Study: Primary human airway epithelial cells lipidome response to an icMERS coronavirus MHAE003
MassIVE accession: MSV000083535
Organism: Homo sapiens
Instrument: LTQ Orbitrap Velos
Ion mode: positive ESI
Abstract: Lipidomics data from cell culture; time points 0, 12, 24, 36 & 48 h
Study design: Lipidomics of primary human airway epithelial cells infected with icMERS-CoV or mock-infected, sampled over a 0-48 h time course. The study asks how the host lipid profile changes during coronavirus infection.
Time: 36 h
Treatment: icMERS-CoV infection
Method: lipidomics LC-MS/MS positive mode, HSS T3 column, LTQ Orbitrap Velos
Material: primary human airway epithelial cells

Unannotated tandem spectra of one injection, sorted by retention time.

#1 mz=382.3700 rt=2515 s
103.1185|0.066
111.1190|0.051
177.2241|0.042
267.0986|0.044
298.3312|0.057
307.3527|0.050
327.2858|0.059
339.1820|0.043
352.6882|0.103
355.2094|1.000
365.3979|0.325

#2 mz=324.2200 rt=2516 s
95.0855|0.479
97.1014|0.519
98.0964|1.000
100.9169|0.303
109.1012|0.689
110.1066|0.295
111.1170|0.472
123.1170|0.529
195.0352|0.600
239.0008|0.493
266.2846|0.836
282.3167|0.678
306.2507|0.296
306.2708|0.318

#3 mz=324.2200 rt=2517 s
110.9220|0.044
151.1295|0.056
183.9824|0.062
195.1204|0.061
197.2130|0.054
206.1536|0.048
207.1993|0.051
210.2681|0.081
215.0997|0.070
236.2614|0.057
239.2621|0.061
279.2183|1.000
280.3352|0.052

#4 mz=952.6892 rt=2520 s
228.0564|0.159
359.4219|0.098
487.4871|0.103
515.5160|0.168
531.6078|0.111
559.5980|0.111
575.5147|0.048
603.5566|0.050
790.8540|0.144
867.9028|0.118
892.9496|0.067
934.1633|0.080
935.3622|0.289
935.9852|1.000

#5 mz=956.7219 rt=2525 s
227.2213|0.628
228.0402|0.047
255.2918|1.000
359.4422|0.046
387.3838|0.056
939.9749|0.096

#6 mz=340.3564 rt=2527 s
90.1173|0.052
109.1424|0.082
121.0422|0.052
125.1682|0.056
130.1311|0.044
139.0986|0.065
166.1304|0.085
170.2191|0.053
195.1562|0.070
241.1931|0.042
254.7146|0.070
277.6906|0.050
281.3399|0.125
322.3687|1.000

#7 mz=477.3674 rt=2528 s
331.6630|0.089
357.4055|0.258
362.1395|0.095
365.7515|0.146
389.6832|0.155
392.2616|0.140
417.4797|0.466
418.7024|0.225
433.8811|0.216
435.4594|0.208
441.6519|0.500
458.7394|0.440
460.4517|1.000
461.4048|0.125

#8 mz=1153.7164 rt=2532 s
219.0917|0.460
659.2133|0.470
767.6626|0.440
797.7819|1.000
805.9214|0.774
840.7668|0.678
841.8555|0.818
905.0819|0.660
977.8640|0.480
1079.8684|0.426
1115.0442|0.734
1117.5491|0.481
1127.3693|0.566
1135.7769|0.503

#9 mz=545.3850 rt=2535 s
415.4070|0.103
469.4509|0.093
471.4120|0.086
481.3788|0.076
485.5914|0.184
487.5128|0.373
488.5108|0.173
489.5622|0.296
499.5484|0.346
500.4512|0.904
509.7739|0.176
526.6316|0.347
527.5389|1.000
528.3979|0.229

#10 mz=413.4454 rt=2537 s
95.0001|0.083
129.8943|0.093
149.0571|0.086
189.0163|0.237
225.8111|0.086
301.1419|1.000
302.1420|0.117
308.0302|0.092
308.3308|0.091
310.3112|0.178
316.9778|0.099
361.1265|0.082
366.3686|0.130

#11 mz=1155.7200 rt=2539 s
416.2769|0.213
565.1165|0.205
595.7619|0.277
777.4899|0.189
820.0565|0.193
998.0797|0.235
1021.2460|0.278
1036.0298|0.702
1058.2374|0.200
1071.1592|0.368
1076.6503|0.226
1095.7789|0.231
1119.7635|0.214
1138.0455|1.000

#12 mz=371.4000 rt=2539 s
116.9681|0.390
195.0361|1.000
268.9500|0.082
343.3764|0.049

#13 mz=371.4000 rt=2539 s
129.0298|0.055
147.1050|0.057
195.1653|0.234
203.2023|0.094
259.2862|0.230
287.2427|0.053
295.2372|0.113
311.1706|0.164
326.6831|0.070
329.1287|0.846
330.1604|0.062
353.3468|0.536
355.2505|1.000

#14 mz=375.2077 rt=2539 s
263.0831|0.162
319.1457|0.720
375.2081|1.000

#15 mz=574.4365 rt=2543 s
135.1491|0.060
320.3820|0.090
337.3936|1.000
338.3756|0.205
339.3909|0.304
340.3915|0.083
487.5165|0.530
499.6779|0.096
511.5273|0.075
529.5328|0.072
542.6027|0.059
555.6627|0.121
556.6997|0.220
557.4235|0.070

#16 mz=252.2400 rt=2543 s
113.1021|0.086
138.1433|0.902
140.1621|0.622
153.1984|1.000
155.1795|0.162
166.1557|0.062
195.1938|0.406
234.2265|0.049

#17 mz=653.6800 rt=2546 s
227.2649|0.519
255.2835|1.000
256.3219|0.140
284.3410|0.230
515.5694|0.083
577.5879|0.073
593.6640|0.130
595.3781|0.086
597.7328|0.152
611.0031|0.115
618.6236|0.079
621.6337|0.099
635.7006|0.486
636.5709|0.281

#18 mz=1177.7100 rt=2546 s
884.6087|0.151
885.6110|0.422
886.6132|1.000
1133.7207|0.086
1177.7081|0.068

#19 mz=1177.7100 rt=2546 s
884.8910|0.150
885.9332|0.472
886.8789|1.000
1160.0057|0.058

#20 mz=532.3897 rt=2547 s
375.2082|0.927
431.2710|1.000
487.3330|0.347

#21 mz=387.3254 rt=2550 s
173.1783|0.106
201.2079|1.000
201.8949|0.141
219.2187|0.127

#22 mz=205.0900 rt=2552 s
109.1215|0.118
145.1654|0.248
149.1953|1.000
163.1376|0.380
164.0426|0.056
171.2227|0.092
188.2075|0.049

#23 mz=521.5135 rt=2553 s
211.2274|0.045
465.5319|0.042
491.6951|0.126
502.8271|0.043
503.6799|1.000

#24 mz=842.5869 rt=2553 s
120.9660|0.209
181.0258|0.183
184.0732|0.946
313.1194|0.159
361.2733|0.342
362.2773|0.354
369.1824|1.000
370.1855|0.637
383.2560|0.209
384.2590|0.281
481.2311|0.343
482.2354|0.352
730.3369|0.233
786.3969|0.521

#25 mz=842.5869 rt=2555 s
369.3211|0.097
370.3292|0.046
384.4274|0.055
481.4059|0.483
482.3827|0.520
657.7583|0.425
728.7291|0.140
730.6161|0.085
783.8606|0.082
785.6428|0.100
786.6171|1.000
806.8196|0.063
808.8016|0.248
824.8251|0.721

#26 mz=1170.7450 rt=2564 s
613.5806|0.336
760.7964|0.372
947.9072|0.280
949.1189|0.516
951.8220|0.340
964.2000|0.357
1048.9606|0.529
1089.4536|0.354
1095.8279|0.319
1112.9003|0.275
1142.9965|0.396
1153.1033|1.000
1154.2789|0.570
1168.7521|0.289

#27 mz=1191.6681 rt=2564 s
170.9966|0.052
261.0281|1.000
279.0389|0.353
321.0493|0.146
380.2475|0.144
392.2477|0.042
542.2996|0.655
900.5807|0.513
1191.6721|0.069

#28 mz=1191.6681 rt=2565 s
542.4752|0.281
780.8014|0.083
882.8634|0.047
900.8431|1.000
1174.0055|0.148

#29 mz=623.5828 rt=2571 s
286.3313|1.000
547.7552|0.326
567.6187|0.177
605.6574|0.092

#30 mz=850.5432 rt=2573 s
535.7127|0.099
590.7520|0.230
665.7634|0.377
720.6990|0.101
763.8446|0.342
765.7317|0.475
790.8052|0.189
791.7461|0.779
792.9708|0.108
814.9193|0.196
816.9479|0.146
832.8374|1.000
833.7634|0.301
836.8967|0.123

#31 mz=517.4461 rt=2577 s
363.4336|0.167
405.4379|1.000
406.1723|0.076
445.5324|0.052
502.5535|0.133

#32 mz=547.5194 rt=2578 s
210.2364|1.000
210.8407|0.148
529.7302|0.166
530.7299|0.979

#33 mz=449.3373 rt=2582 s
109.0920|0.180
123.1324|0.348
152.8923|0.163
165.0169|0.179
181.2171|0.114
233.2903|0.123
249.2270|0.102
309.3437|0.275
359.6770|0.150
373.4580|0.120
392.8995|0.161
417.6523|0.295
432.8096|1.000
433.5284|0.121

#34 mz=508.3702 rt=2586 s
448.5099|0.052
461.6772|0.071
489.6729|0.100
490.5987|1.000
491.5919|0.155
499.9435|0.041

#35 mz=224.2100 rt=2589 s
99.9623|0.197
126.1666|0.309
134.0456|0.045
139.1520|0.732
141.8830|0.140
153.9109|0.120
168.0674|0.520
169.8270|0.050
170.9547|0.060
181.1959|1.000
182.1762|0.880
188.2371|0.047
206.2316|0.756

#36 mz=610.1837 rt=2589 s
149.0449|0.161
167.0554|0.065
221.0842|0.236
239.0948|0.178
281.0511|0.123
285.0096|0.301
299.0617|0.230
344.9761|0.049
355.0700|1.000
371.0471|0.549
372.0500|0.119
400.9846|0.110
415.0366|0.104
418.9954|0.090

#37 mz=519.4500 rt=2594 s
365.4465|0.090
405.4992|0.266
406.4778|1.000
407.4712|0.482
503.6104|0.349

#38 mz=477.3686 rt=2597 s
137.1146|0.249
193.2369|0.175
225.1860|0.210
417.4019|0.646
420.5176|0.401
421.4174|0.618
431.4988|0.250
433.4349|0.238
441.4983|0.310
445.6660|0.206
449.5487|0.176
458.6950|0.472
460.5254|1.000
461.2999|0.195

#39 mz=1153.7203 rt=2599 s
510.6568|0.322
589.2906|0.466
605.5292|0.409
791.7512|0.396
797.6288|0.286
855.4506|0.287
924.0848|0.403
949.8235|0.396
1017.6938|0.280
1033.8949|0.308
1072.5836|0.313
1092.9221|0.330
1117.9495|1.000
1136.2592|0.364

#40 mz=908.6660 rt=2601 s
381.4636|0.052
487.5249|0.129
515.5574|0.145
531.5604|0.098
559.6196|0.099
709.7985|0.046
823.9094|0.063
890.8907|0.204
891.8778|1.000

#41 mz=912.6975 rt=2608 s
255.3200|1.000
255.9653|0.113
299.3556|0.045
387.4383|0.044
827.8268|0.055
895.9160|0.082

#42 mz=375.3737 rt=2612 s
135.0874|0.180
193.9258|0.066
203.1387|0.056
217.1399|0.173
259.3108|0.137
273.2540|0.080
293.3338|0.065
302.3658|0.061
315.2251|0.084
317.3512|0.148
333.3892|0.060
339.3951|0.211
357.3618|1.000
358.3326|0.111

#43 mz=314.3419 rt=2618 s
106.9537|0.382
109.9520|0.283
133.0035|0.335
157.8424|0.476
159.1358|0.768
165.1861|0.277
224.2563|0.298
231.7692|0.349
253.8266|1.000
279.1571|0.364
293.9319|0.575
298.2297|0.535
307.9135|0.686
310.0992|0.273

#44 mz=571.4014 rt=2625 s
371.3891|0.247
486.7311|0.094
495.3809|0.116
508.5251|0.127
511.2598|0.168
512.7621|0.156
513.7677|0.145
515.5648|0.206
527.6202|0.153
528.5541|0.112
552.7130|0.430
553.5860|1.000
554.5801|0.524
562.7007|0.095

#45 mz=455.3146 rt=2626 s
245.2994|0.395
295.3366|0.089
357.4230|0.141
383.4363|0.100
395.4656|0.334
397.4444|0.414
398.4290|0.227
399.3989|0.416
400.2262|0.128
408.6804|0.116
412.7987|0.142
419.4411|0.101
427.6875|0.138
436.7840|1.000

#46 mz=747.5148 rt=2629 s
184.0733|1.000
185.0768|0.125
463.2209|0.044

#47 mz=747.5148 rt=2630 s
184.0731|0.964
185.0434|0.125
339.3883|0.475
391.4233|0.237
463.5268|0.197
548.5767|0.199
562.7153|0.214
606.8213|0.245
623.7047|0.213
649.8027|0.273
687.5753|0.246
688.8179|0.175
729.6329|1.000
730.6576|0.471

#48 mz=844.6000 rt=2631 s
146.9816|0.055
184.0732|1.000
199.1691|0.097
227.2005|0.229
228.2045|0.066
255.2324|0.044
283.0188|0.681
284.0224|0.107
302.9657|0.044
562.2578|0.041
562.4899|0.130

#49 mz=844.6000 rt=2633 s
283.0949|0.158
482.3975|0.070
562.5441|0.084
584.6167|0.068
659.7894|0.998
698.8383|0.064
724.7405|0.077
730.7411|0.297
759.5750|0.129
808.8527|0.070
810.8259|0.242
826.7714|1.000
827.7048|0.089
844.5984|0.551

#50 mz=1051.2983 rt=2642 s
328.9038|0.392
435.3634|0.385
721.5706|0.434
723.5323|0.356
745.7316|0.384
791.7026|0.457
841.8606|0.887
865.9690|0.464
939.8605|0.515
966.8048|1.000
991.8512|0.353
1009.3774|0.382
1033.3950|0.624
1034.4447|0.658

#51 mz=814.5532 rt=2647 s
184.1530|0.176
433.3135|0.152
489.5150|0.075
548.7791|0.041
629.7434|1.000
727.7399|0.093
729.9639|0.059
740.6810|0.216
755.1578|0.061
755.8718|0.096
778.8774|0.102
780.9249|0.186
796.8048|0.540

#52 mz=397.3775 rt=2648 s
152.1138|0.246
165.1665|0.239
284.6881|0.661
308.8261|0.311
313.3582|0.422
322.0751|0.147
333.6591|0.197
339.7550|1.000
341.2595|0.978
353.6617|0.332
354.3501|0.227
355.6911|0.511
368.8691|0.170

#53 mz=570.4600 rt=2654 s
123.1169|0.417
124.1202|0.164
311.2948|0.044
312.2980|0.077
328.3213|0.040
329.3246|0.067
368.3525|0.437
369.3558|1.000
370.3587|0.188
395.3712|0.049
570.4632|0.299

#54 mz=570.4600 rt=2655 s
123.1666|0.080
241.2299|0.042
370.4569|1.000
371.1081|0.100

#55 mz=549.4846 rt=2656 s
123.0298|0.051
265.3323|0.401
321.3749|0.147
475.5486|0.110
489.5600|0.081
493.4250|1.000
530.7496|0.050
531.6421|0.404
532.5087|0.065

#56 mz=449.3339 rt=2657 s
109.1144|0.058
123.0952|0.120
193.2232|0.057
393.4471|0.089
431.5268|1.000
432.4754|0.080
433.3274|0.041

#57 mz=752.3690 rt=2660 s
115.0759|0.042
184.0734|1.000
185.0769|0.042
227.2001|0.094
611.4607|0.046
665.4106|0.205

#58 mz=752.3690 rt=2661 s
184.1804|0.624
390.4744|0.321
569.5670|0.402
611.7736|0.439
628.7618|0.289
653.8734|0.388
665.7701|1.000
691.6986|0.234
692.8179|0.295
693.7662|0.597
709.7628|0.961
733.8650|0.294
734.8198|0.644
735.8112|0.445

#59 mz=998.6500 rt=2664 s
492.7532|0.060
511.6721|0.074
618.7010|0.066
836.9099|0.095
878.7700|0.358
898.6483|0.094
913.6738|0.134
914.4974|0.060
924.9011|0.087
935.6987|0.159
938.8746|0.103
942.5322|0.064
980.9396|1.000
982.0825|0.076

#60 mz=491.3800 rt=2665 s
123.1334|0.320
309.7133|0.327
391.7036|0.239
403.3236|0.297
407.4464|0.216
434.8034|0.271
446.4976|0.249
447.5165|0.288
455.5303|1.000
459.5396|0.244
461.7241|0.446
472.7403|0.472
474.4663|0.470
483.2417|0.405
